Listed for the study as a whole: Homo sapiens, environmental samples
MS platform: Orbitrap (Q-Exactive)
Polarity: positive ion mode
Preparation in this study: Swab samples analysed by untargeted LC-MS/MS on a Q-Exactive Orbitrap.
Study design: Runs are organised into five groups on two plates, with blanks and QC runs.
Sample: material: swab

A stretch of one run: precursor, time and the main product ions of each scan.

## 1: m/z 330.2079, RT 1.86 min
strong (>30%): 133.086 90.063 89.060
medium (5-30%): 330.205 200.103 179.117 178.115 177.112 135.090 134.089 91.064
weak (<5%): 136.093 116.071 92.068

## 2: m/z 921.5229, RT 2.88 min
strong (>30%): 921.522

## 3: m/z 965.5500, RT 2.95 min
strong (>30%): 965.548
weak (<5%): 181.051

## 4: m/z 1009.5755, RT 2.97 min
strong (>30%): 1009.575

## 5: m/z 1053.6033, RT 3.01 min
strong (>30%): 1053.601

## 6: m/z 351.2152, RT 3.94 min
strong (>30%): 351.220
medium (5-30%): 149.096 135.082 133.103 125.096 123.081 121.103 109.101 107.086 99.044 95.086 95.049 93.070 89.060

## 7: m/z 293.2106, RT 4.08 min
strong (>30%): 277.220 275.205 163.111 151.112 149.096 133.101 121.103 119.086 107.086 99.081 95.086 95.050 93.070 81.070

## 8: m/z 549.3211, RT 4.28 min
strong (>30%): 549.321
medium (5-30%): 133.088 125.098 89.061
weak (<5%): 415.232 335.189 251.130 227.131 213.115 189.115 184.073 177.112 97.103 83.087

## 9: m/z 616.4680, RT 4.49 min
strong (>30%): 133.088 117.093 89.061
medium (5-30%): 447.346 415.256 227.131 189.115 177.115 175.133 167.073 139.077 125.098 97.103 87.046

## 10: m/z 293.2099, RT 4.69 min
strong (>30%): 277.220 275.200 177.127 163.112 151.112 133.101 125.096 121.101 109.101 107.086 99.081 95.086 93.070 81.070

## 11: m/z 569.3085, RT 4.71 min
strong (>30%): 569.311 489.339
medium (5-30%): 490.343 427.302 411.139 409.219 381.224 183.138 133.086 125.096 89.061
weak (<5%): 551.294 367.113 97.103

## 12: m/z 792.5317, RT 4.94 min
strong (>30%): 185.153
medium (5-30%): 186.157 133.086 89.060
weak (<5%): 229.180 227.128 189.112 177.112 131.070 125.096 117.091 97.102 87.045 81.070

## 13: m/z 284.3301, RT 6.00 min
strong (>30%): 284.330
weak (<5%): 85.102

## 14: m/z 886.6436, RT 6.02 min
strong (>30%): 227.200 185.153
medium (5-30%): 228.203 186.157
weak (<5%): 886.648 311.293 271.226 229.180 133.086 95.086 89.060 81.070

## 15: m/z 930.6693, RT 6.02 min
strong (>30%): 227.200 185.153
medium (5-30%): 311.294 228.204 186.157 133.086 89.060
weak (<5%): 930.674 312.297 177.112 117.091 95.086 87.045 81.070

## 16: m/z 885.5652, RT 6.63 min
strong (>30%): 885.565
medium (5-30%): 621.418 578.396 577.391 533.365 489.339 471.330 445.313 411.139 367.113 323.086 227.200 133.086 89.060

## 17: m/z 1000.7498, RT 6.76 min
strong (>30%): 255.231 227.200
medium (5-30%): 283.262 256.235 228.204 199.169
weak (<5%): 1000.745 284.266 271.226 133.086 95.086 89.060 85.102 81.071

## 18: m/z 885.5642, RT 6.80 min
strong (>30%): 885.566
medium (5-30%): 621.418 577.392 533.365 489.339 471.330 455.164 445.313 411.138 401.287 367.113 357.260 323.086 112.087

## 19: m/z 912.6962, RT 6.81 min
strong (>30%): 255.231 227.200
medium (5-30%): 283.262 256.235 228.204 199.169
weak (<5%): 912.697 284.265 271.226 133.086 109.101 95.086 89.060 85.102

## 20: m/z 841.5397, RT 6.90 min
strong (>30%): 841.540
medium (5-30%): 577.392 534.369 533.365 490.343 489.339 471.329 445.313 411.139 401.287 367.112 357.260 323.086 112.087

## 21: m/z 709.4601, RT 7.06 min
strong (>30%): 709.461
medium (5-30%): 490.343 489.339 446.315 445.313 402.290 401.287 367.113 357.260 323.086 309.278 279.060 133.086 89.060

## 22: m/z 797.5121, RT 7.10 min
strong (>30%): 797.513
medium (5-30%): 533.365 490.343 489.339 446.316 445.313 427.302 411.138 401.287 367.112 357.260 323.086 279.059 227.200

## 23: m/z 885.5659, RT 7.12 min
strong (>30%): 885.566
medium (5-30%): 621.418 577.392 534.370 533.365 489.339 471.328 445.313 411.138 401.287 367.112 357.260 323.086 112.087

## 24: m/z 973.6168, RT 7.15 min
strong (>30%): 973.617
medium (5-30%): 665.442 621.419 578.393 577.391 533.365 515.354 489.339 455.166 445.313 411.138 401.286 367.112 323.086

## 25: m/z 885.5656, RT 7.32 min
strong (>30%): 885.566
medium (5-30%): 621.417 577.391 534.368 533.365 489.339 455.164 445.313 427.302 411.138 401.287 367.112 357.261 323.086

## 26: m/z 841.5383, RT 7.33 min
strong (>30%): 841.540
medium (5-30%): 577.391 534.369 533.365 490.342 489.339 446.317 445.313 427.302 411.139 401.287 367.112 357.261 323.086

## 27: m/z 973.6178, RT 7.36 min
strong (>30%): 973.618
medium (5-30%): 665.444 621.415 577.392 533.365 515.355 489.339 455.164 445.313 411.139 401.287 367.113 323.085 287.147

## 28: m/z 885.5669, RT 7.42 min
strong (>30%): 885.566
medium (5-30%): 621.417 577.391 534.367 533.366 490.342 489.339 471.328 445.313 411.138 401.287 367.112 357.261 323.086

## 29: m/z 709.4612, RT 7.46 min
strong (>30%): 709.461 401.287
medium (5-30%): 489.339 445.313 402.289 367.112 358.264 357.260 323.086 313.234 279.060
weak (<5%): 446.316 339.249 295.224

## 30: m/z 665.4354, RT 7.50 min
strong (>30%): 665.435
medium (5-30%): 446.317 445.313 402.290 401.287 367.113 358.265 357.261 323.086 313.234 279.060
weak (<5%): 437.226 146.982 89.061

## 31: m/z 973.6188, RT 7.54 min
strong (>30%): 973.618
medium (5-30%): 665.446 621.418 577.392 533.366 489.340 471.328 455.164 445.314 427.301 411.138 401.288 367.112 323.086

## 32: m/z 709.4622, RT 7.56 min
strong (>30%): 709.461 401.287 357.261
medium (5-30%): 489.339 445.313 402.290 367.112 358.264 323.086 313.234 279.060
weak (<5%): 446.316 437.227 339.250

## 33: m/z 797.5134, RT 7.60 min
strong (>30%): 797.514 445.313 401.287
medium (5-30%): 533.365 490.342 489.339 446.317 411.139 402.290 383.276 367.112 357.260 323.086 279.060

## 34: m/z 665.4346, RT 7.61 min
strong (>30%): 665.435
medium (5-30%): 446.317 445.313 402.290 401.287 367.113 358.263 357.260 323.086 313.234 279.060
weak (<5%): 437.229 393.201 146.982

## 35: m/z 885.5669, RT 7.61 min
strong (>30%): 885.565
medium (5-30%): 621.417 577.391 534.368 533.365 490.343 489.339 445.313 427.303 411.138 401.287 367.112 357.261 323.086

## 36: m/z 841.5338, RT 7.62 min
strong (>30%): 841.540
medium (5-30%): 577.392 533.365 490.343 489.339 446.316 445.313 427.302 411.138 401.286 383.277 367.112 357.261 323.086

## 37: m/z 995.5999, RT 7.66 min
strong (>30%): 995.600
weak (<5%): 815.179 669.586 577.400 533.374 489.347 445.319 401.293 309.282 133.087 125.001 95.087 89.061 85.102

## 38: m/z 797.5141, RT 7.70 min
strong (>30%): 797.514 445.313
medium (5-30%): 533.365 490.343 489.339 446.316 411.139 402.290 401.287 383.276 367.112 357.261 323.086 279.060

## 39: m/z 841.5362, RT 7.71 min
strong (>30%): 841.540
medium (5-30%): 577.391 533.365 490.342 489.339 446.316 445.313 427.302 411.138 401.287 383.276 367.112 357.260 323.086

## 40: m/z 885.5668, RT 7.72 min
strong (>30%): 885.566
medium (5-30%): 819.495 621.417 577.391 533.365 490.342 489.339 471.329 445.313 411.138 401.287 367.112 357.260 323.086

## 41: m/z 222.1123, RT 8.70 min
strong (>30%): 222.116 200.972 200.020 178.125 177.956 159.969 156.982 155.977 141.959 113.964
medium (5-30%): 165.055 163.041 119.049 93.071

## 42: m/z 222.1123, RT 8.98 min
strong (>30%): 222.116 200.972 200.020 178.125 177.959 156.983 155.975 119.049 113.964
medium (5-30%): 174.994 165.057 163.041 159.969 141.960
